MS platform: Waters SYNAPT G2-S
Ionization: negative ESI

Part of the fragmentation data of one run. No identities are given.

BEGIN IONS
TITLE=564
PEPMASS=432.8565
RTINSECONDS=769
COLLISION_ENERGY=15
68.997 11
73.030 7
89.964 8
100.935 9
101.093 23
112.986 100
113.988 9
136.891 10
148.985 13
167.883 7
216.127 23
219.963 14
271.025 11
291.049 7
325.050 10
367.169 8
374.008 12
388.948 7
END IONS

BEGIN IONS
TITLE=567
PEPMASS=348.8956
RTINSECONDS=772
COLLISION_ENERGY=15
59.959 21
78.932 29
82.065 25
101.932 32
112.985 100
115.025 20
118.926 45
291.239 21
END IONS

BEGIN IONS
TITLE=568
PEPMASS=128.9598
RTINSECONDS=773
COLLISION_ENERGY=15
60.831 100
END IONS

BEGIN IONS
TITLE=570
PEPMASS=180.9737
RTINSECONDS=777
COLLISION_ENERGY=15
81.712 55
147.855 100
153.030 89
END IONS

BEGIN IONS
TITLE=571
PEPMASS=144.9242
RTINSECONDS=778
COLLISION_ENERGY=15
83.930 33
89.887 57
99.925 57
118.003 100
END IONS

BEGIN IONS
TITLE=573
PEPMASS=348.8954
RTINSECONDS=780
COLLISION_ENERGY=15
113.991 31
139.948 39
143.901 33
194.022 47
265.147 33
282.988 33
309.994 35
319.148 100
339.779 73
END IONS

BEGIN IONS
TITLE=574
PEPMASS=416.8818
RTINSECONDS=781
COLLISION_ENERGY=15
78.920 31
112.986 100
113.990 35
139.978 23
172.955 26
178.050 45
180.971 26
181.975 31
215.038 23
END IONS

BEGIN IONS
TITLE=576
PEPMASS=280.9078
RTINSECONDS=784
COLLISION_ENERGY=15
99.046 49
101.934 37
123.056 51
148.962 46
172.059 37
175.949 100
END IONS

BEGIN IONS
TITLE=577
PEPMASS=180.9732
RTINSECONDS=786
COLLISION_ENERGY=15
151.932 94
166.819 100
END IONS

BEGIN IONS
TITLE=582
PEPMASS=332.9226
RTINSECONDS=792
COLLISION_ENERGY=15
89.997 38
112.986 49
116.928 40
143.036 34
165.977 36
167.049 70
216.024 72
265.054 49
268.126 36
291.139 57
294.140 79
318.048 100
END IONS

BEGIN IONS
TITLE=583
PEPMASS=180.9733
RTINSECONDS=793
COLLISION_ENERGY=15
140.941 100
END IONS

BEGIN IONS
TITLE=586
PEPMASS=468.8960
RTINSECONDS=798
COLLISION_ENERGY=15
79.030 7
89.866 8
112.986 100
120.055 10
186.943 6
203.100 5
215.792 6
248.962 7
318.947 5
425.108 6
END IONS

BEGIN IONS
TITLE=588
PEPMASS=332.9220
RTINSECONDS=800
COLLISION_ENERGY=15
112.984 100
112.989 41
135.005 18
144.044 33
158.867 35
161.026 44
191.101 18
209.080 19
215.014 32
225.119 35
242.132 24
265.048 18
290.099 35
305.080 29
314.002 32
314.846 18
315.017 60
END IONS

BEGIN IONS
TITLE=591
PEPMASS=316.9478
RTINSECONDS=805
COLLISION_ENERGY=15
86.976 65
101.963 27
102.971 51
110.024 23
130.965 100
145.941 30
146.959 18
158.911 30
165.912 30
166.865 19
174.955 67
211.164 17
214.887 35
227.809 17
258.873 23
270.863 20
271.866 27
301.765 23
END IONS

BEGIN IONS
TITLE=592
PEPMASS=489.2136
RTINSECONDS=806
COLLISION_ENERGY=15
102.951 53
130.889 35
146.940 25
148.914 41
174.957 61
190.928 63
192.927 33
219.883 36
265.792 29
287.856 32
311.848 28
313.839 26
319.193 28
355.786 26
419.711 37
421.222 100
421.715 38
422.232 42
END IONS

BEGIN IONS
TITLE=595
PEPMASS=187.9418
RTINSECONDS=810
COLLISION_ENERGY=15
103.949 96
107.052 96
129.742 61
144.871 57
148.311 54
153.696 100
END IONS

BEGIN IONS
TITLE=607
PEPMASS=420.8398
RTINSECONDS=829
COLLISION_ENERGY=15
102.949 69
128.873 15
130.890 54
131.896 29
146.941 30
149.908 33
166.907 21
174.879 100
175.880 18
195.915 36
202.838 17
206.850 47
207.085 15
218.867 18
222.845 35
239.908 18
250.841 32
294.829 21
END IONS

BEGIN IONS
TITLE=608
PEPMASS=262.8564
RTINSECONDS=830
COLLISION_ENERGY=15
116.909 26
125.871 22
129.885 24
143.078 28
152.892 28
155.859 51
159.896 31
166.867 32
172.864 23
201.833 66
207.859 100
208.855 26
218.834 34
225.867 29
227.847 63
END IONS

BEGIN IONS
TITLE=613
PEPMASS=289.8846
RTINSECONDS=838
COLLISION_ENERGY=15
130.966 39
131.896 59
141.882 76
169.903 100
208.048 41
208.867 80
208.876 57
209.876 59
211.864 86
216.872 45
225.852 47
226.878 43
227.851 69
227.874 51
227.881 37
229.881 33
245.858 86
END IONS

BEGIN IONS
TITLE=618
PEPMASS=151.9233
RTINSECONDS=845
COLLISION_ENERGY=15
53.620 100
END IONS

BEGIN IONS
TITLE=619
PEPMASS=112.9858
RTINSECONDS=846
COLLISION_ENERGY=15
99.925 100
END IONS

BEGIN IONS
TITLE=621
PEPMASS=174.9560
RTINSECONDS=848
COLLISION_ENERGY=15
105.033 100
END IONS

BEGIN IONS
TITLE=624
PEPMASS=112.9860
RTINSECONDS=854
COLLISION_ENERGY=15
99.926 100
END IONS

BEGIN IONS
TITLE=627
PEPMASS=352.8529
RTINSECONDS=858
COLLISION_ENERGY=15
131.898 38
147.913 26
149.909 100
150.906 32
150.914 39
151.921 45
151.925 50
195.912 28
204.834 97
204.852 54
205.858 52
217.822 39
218.833 29
218.870 25
222.849 48
241.874 29
250.837 83
272.134 49
END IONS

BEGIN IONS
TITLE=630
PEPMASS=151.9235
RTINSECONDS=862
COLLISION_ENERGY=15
118.939 100
END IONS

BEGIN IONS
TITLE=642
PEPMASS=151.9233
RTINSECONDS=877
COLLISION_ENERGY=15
57.328 100
END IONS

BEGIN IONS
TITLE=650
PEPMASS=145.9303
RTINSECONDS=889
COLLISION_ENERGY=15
145.889 100
END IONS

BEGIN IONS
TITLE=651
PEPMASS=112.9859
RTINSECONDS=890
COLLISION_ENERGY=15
99.925 100
END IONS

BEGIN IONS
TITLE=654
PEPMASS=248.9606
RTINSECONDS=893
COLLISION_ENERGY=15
136.040 72
136.922 56
166.865 56
168.862 50
184.872 73
184.877 100
END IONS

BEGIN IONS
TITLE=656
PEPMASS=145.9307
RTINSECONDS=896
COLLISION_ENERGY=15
89.094 100
END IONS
